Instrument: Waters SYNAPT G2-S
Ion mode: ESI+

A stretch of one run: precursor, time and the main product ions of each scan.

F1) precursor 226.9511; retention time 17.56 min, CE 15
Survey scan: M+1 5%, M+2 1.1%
112.8978=71
167.0704=100
214.5864=71

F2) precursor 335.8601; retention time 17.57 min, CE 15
113.9752=43
171.8586=57
178.9086=62
190.8364=61
204.8365=100
224.9113=86
241.9652=60
248.2059=40
255.8485=49
335.8606=40

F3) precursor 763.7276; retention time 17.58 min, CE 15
191.9102=100
354.9002=56
391.1195=65
408.1665=65
475.5023=54
475.7611=62
494.8636=81
500.7662=96
575.7090=92
621.9449=77

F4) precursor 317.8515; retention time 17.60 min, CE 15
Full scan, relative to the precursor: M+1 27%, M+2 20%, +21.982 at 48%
136.0650=39
143.1236=22
153.8718=30
154.8756=100
189.0733=26
190.8265=43
214.8630=24
220.1653=26
255.1017=26
256.8828=30

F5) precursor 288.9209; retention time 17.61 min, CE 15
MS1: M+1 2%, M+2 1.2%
113.8690=73
127.0768=100
128.8727=96
153.8903=37
161.8403=42
188.8929=35
212.8737=58
230.8853=49
247.2716=44
271.8928=35

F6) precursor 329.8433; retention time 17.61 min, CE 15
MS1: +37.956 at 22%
131.0960=100
174.9150=59
177.9082=61
186.9197=71
190.8505=90
193.8494=84
209.8679=63
226.9044=73
256.8992=69
258.8576=67

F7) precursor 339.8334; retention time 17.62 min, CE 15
128.9794=77
134.9107=52
173.1445=100
189.8483=65
216.9003=75
224.9112=48
249.8338=68
258.8286=61
277.8186=48
280.8375=58

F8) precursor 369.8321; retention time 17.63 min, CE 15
194.9056=68
201.1509=76
202.8325=54
240.8821=100
246.8580=78
267.2262=58
289.8046=80
307.1453=80
312.8124=66
327.8089=60

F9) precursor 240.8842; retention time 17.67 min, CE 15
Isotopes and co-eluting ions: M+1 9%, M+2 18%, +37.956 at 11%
109.9823=89
172.0874=100
174.1698=56
183.9990=70
224.9067=100

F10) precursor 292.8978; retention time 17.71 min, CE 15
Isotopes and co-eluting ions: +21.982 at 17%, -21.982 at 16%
107.0839=43
125.8895=33
170.8782=36
198.8673=36
217.8773=30
230.8955=30
232.8409=45
234.9851=33
240.8868=72
260.8985=100

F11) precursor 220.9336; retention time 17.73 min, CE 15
100.1157=43
112.9999=83
134.2855=63
147.7169=100
150.4411=49
197.8183=49

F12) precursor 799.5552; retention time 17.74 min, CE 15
186.1482=70
552.6367=65
642.7079=65
659.3051=78
681.2786=100
708.6367=99
719.5787=83
743.1194=80
762.2881=72
792.3745=85

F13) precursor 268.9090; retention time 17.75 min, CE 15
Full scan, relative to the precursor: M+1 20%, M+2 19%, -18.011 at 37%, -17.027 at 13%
127.9000=100
172.1107=73
178.9286=100
180.9392=41
191.8877=37
209.8743=47
209.9188=46
212.8738=46
227.2511=34
253.8623=57

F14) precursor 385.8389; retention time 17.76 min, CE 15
212.8662=74
218.8366=68
219.8293=59
254.8409=70
256.8457=89
264.7979=68
294.8828=76
295.8471=100
325.2201=59
327.1859=61

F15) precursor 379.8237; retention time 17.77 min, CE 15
140.9586=64
161.0128=92
172.8605=64
229.8678=56
244.7985=79
277.8336=68
278.8507=62
286.7924=71
298.0740=73
334.8259=100

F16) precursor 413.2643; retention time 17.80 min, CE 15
204.8295=95
230.8231=55
232.8331=68
233.8464=52
248.7950=56
264.7916=64
284.7980=61
294.8793=53
395.7936=61
413.2668=100

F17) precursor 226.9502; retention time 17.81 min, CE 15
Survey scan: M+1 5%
112.9032=43
130.5272=81
165.5408=49
192.7466=100
194.7398=32

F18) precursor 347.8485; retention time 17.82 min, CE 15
136.0667=27
201.8344=14
202.8355=7
204.8335=100
205.8369=7
206.9016=6
222.8403=9
266.8343=11
270.8358=10
297.8781=9

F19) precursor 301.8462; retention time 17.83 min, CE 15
108.0429=100
111.8714=57
144.8716=76
156.8810=59
202.8240=67
204.8857=61
215.8777=76
218.9177=74
266.8688=78
299.8004=78

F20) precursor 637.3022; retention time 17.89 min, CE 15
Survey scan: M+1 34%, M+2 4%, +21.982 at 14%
136.0040=56
302.0299=48
390.8158=55
395.6578=52
404.8040=59
409.8928=50
438.7940=47
458.7253=95
484.7490=48
502.6680=100

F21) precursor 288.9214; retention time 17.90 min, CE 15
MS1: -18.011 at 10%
132.9003=45
147.0022=47
171.8584=33
172.8598=36
193.8674=38
199.8657=34
211.8643=76
219.8312=33
229.8743=100
254.0450=63

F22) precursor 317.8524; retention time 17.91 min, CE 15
128.0719=49
193.8423=37
194.8386=100
200.8392=62
201.0016=51
240.8728=45
248.8885=35
254.8467=35
274.0420=36
278.8503=55

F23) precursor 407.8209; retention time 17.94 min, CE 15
217.8715=44
243.7857=61
264.8053=47
272.7889=45
316.8168=72
318.8391=71
326.7939=100
337.8263=51
373.7978=62
375.3604=59

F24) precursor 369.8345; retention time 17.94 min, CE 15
126.0811=58
136.9333=56
164.9856=88
222.9140=56
228.8599=86
255.8562=65
262.1309=82
264.2331=100
284.8421=56
293.7960=65

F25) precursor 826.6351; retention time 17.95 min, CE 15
158.9601=93
196.0462=93
386.4588=96
400.8083=89
525.6581=56
589.6533=100
612.3595=76
670.6849=71
710.6401=56
754.6426=56

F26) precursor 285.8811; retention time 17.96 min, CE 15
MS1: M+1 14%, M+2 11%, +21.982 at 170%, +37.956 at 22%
113.9087=34
128.8749=39
134.9106=39
192.8685=41
209.8680=41
209.8744=100
210.8709=41
227.8910=32
229.8736=26
249.9352=41

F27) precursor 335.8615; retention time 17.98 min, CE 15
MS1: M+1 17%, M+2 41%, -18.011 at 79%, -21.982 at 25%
171.8589=100
173.8990=65
188.8374=77
188.8600=63
206.1202=62
206.8960=60
233.8679=69
253.8524=62
254.8434=67
262.8145=62

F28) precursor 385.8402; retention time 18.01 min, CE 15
105.0699=86
175.9922=85
207.7992=68
209.9877=59
238.8669=62
248.8207=82
254.8419=70
274.8178=64
281.8035=100
361.9147=65

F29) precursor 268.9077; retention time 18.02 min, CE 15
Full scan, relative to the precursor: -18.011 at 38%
175.8497=59
183.9285=86
190.8989=86
196.1208=100
198.9326=71
203.9327=69
208.9296=62
211.8736=57
228.9046=62
233.8558=86

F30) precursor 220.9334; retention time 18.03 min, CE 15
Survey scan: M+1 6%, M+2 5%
128.4865=100

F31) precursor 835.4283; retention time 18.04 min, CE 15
343.0187=66
429.0792=94
438.2838=77
488.6765=77
631.7592=62
645.7127=100
652.7978=77
719.1353=79
759.5402=85
777.4158=74

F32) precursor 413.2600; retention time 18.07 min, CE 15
143.1223=85
164.9218=67
195.0156=100
204.8307=71
213.8186=80
264.8048=71
265.8111=77
306.8453=65
325.8012=94
349.9806=87

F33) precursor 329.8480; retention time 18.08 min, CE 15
142.9497=56
144.9276=52
168.9353=48
171.8636=58
232.8267=100
232.8321=49
266.8002=60
271.8512=61
307.8445=44
315.6746=53

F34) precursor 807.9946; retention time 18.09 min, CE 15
251.0927=60
280.1476=83
371.2313=64
448.7672=77
492.7847=62
522.2535=98
586.8022=100
603.7982=91
694.8692=66
762.5933=75

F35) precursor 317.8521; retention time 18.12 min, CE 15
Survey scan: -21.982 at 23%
108.8644=100
116.9339=76
168.9777=66
195.8894=95
208.9026=79
212.2364=38
215.8398=48
225.8385=41
232.8450=57
257.8183=52

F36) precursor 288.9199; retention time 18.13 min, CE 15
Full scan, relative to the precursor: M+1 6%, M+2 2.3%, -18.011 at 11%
116.8737=31
144.8663=37
180.9198=40
189.0522=46
201.8973=40
210.8727=30
212.0423=46
212.8741=100
229.8777=31
269.9411=36

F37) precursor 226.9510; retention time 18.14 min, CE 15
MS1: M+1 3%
184.4024=100

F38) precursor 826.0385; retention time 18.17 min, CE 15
282.0399=100
531.6258=56
537.7663=56
540.6820=56
617.1859=82
626.6170=60
636.6843=68
676.1351=58
690.6218=89
719.5549=60

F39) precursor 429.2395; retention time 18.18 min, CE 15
206.8740=38
289.8591=100
300.8409=35
306.8101=36
310.9743=42
317.8464=40
340.7612=37
352.7742=34
357.9248=35
388.8466=36

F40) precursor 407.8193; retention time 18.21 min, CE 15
148.9910=80
197.8349=49
219.8671=94
242.8691=53
264.8008=97
274.7671=47
277.9438=53
322.8384=100
327.8069=49
344.8562=50

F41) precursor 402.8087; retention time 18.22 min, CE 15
136.9179=76
214.1005=86
222.8085=71
264.7926=100
266.8010=88
297.8100=96
302.8074=80
314.7646=75
327.7834=86
338.8054=80

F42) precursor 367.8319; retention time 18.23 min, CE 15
120.9657=44
151.1193=46
171.8338=53
203.8477=37
203.9421=37
204.8322=100
231.8752=33
239.8680=37
246.8442=47
251.8485=33

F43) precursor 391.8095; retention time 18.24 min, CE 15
195.8748=54
240.8840=60
242.7988=55
258.8258=61
260.0284=47
267.8071=80
273.2476=69
298.9913=47
300.8140=100
312.8073=51

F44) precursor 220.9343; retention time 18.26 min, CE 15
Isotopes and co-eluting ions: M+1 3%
131.1621=100

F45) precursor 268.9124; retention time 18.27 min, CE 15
160.0790=41
160.9118=39
171.8595=70
205.8583=43
208.8780=48
217.8753=56
225.1181=100
226.8812=41
249.8337=56
264.8483=44

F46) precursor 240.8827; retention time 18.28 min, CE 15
113.0369=100
113.9254=21
127.9013=28
136.9034=13
136.9077=46

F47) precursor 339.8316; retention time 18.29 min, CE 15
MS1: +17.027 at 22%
107.0500=61
156.8882=69
187.8331=70
188.2137=91
188.8633=66
189.8234=100
204.8304=67
209.8491=55
251.8691=61
309.1299=82

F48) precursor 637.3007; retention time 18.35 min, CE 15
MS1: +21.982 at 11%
318.8043=100
477.8943=51
502.7321=70
506.7610=61
507.7610=51
508.7377=60
515.6724=52
524.9370=67
530.0829=80
538.6270=52

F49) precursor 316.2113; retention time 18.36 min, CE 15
116.9328=41
126.1450=26
171.8570=33
193.8384=43
201.8811=40
217.8386=30
220.8327=27
257.8370=27
278.8546=100
297.8382=37

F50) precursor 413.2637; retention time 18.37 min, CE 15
175.8728=44
265.8086=100
284.8176=49
288.7569=47
301.1462=48
323.7974=48
328.7503=45
345.8593=39
355.7956=41
366.7558=55

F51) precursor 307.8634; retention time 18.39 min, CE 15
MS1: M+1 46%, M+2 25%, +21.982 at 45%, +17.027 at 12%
144.9318=7
192.8700=12
209.8725=100
210.8700=18
210.8823=7
227.8865=17
250.9004=13
250.9086=8
268.9049=8
268.9110=8

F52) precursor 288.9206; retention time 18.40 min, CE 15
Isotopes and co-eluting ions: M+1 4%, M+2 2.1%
112.8986=38
134.8912=36
158.8708=36
210.9285=60
212.8700=100
213.8954=62
214.8298=35
237.9189=51
241.1055=38
249.0501=52

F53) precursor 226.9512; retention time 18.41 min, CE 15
159.9010=62
169.6081=100
180.5854=41

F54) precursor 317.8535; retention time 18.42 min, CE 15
105.0714=80
170.8931=100
172.9347=56
180.9022=76
197.8939=80
198.8339=64
198.8771=56
211.8514=58
230.1429=68
258.1964=82

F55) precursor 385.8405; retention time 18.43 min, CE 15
229.8492=95
266.7862=59
267.8159=80
272.8512=100
275.8513=82
277.1887=55
280.8617=58
323.8088=52
329.8081=71
350.8768=52

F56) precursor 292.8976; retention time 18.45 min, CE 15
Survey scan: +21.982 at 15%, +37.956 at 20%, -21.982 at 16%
101.1018=100
140.9136=50
143.0386=48
155.8820=29
165.8717=30
171.0750=71
206.9019=74
209.8733=65
219.8580=34
240.8920=32

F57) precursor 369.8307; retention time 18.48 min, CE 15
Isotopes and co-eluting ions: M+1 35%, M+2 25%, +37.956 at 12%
148.0238=61
191.8036=80
192.8697=59
203.1028=52
212.9619=81
241.8512=100
264.2309=80
268.8685=89
273.9981=95
291.8289=75

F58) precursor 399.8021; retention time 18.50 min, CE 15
214.9098=62
262.7825=67
262.7959=76
267.8159=62
295.7973=64
303.7855=62
319.7421=100
326.8025=74
343.8285=74
355.8073=74

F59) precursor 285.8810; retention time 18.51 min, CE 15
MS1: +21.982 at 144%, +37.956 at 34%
136.9343=47
180.9051=45
209.8720=100
209.8784=80
212.8642=52
227.8880=79
247.8731=46
249.8890=65
258.8334=51
270.9079=40

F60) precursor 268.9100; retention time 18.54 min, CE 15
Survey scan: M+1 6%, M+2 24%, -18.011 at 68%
112.0965=41
141.8631=31
180.9169=28
186.9225=29
206.9368=63
209.8732=100
210.8769=88
212.8674=63
233.8596=50
236.8610=47
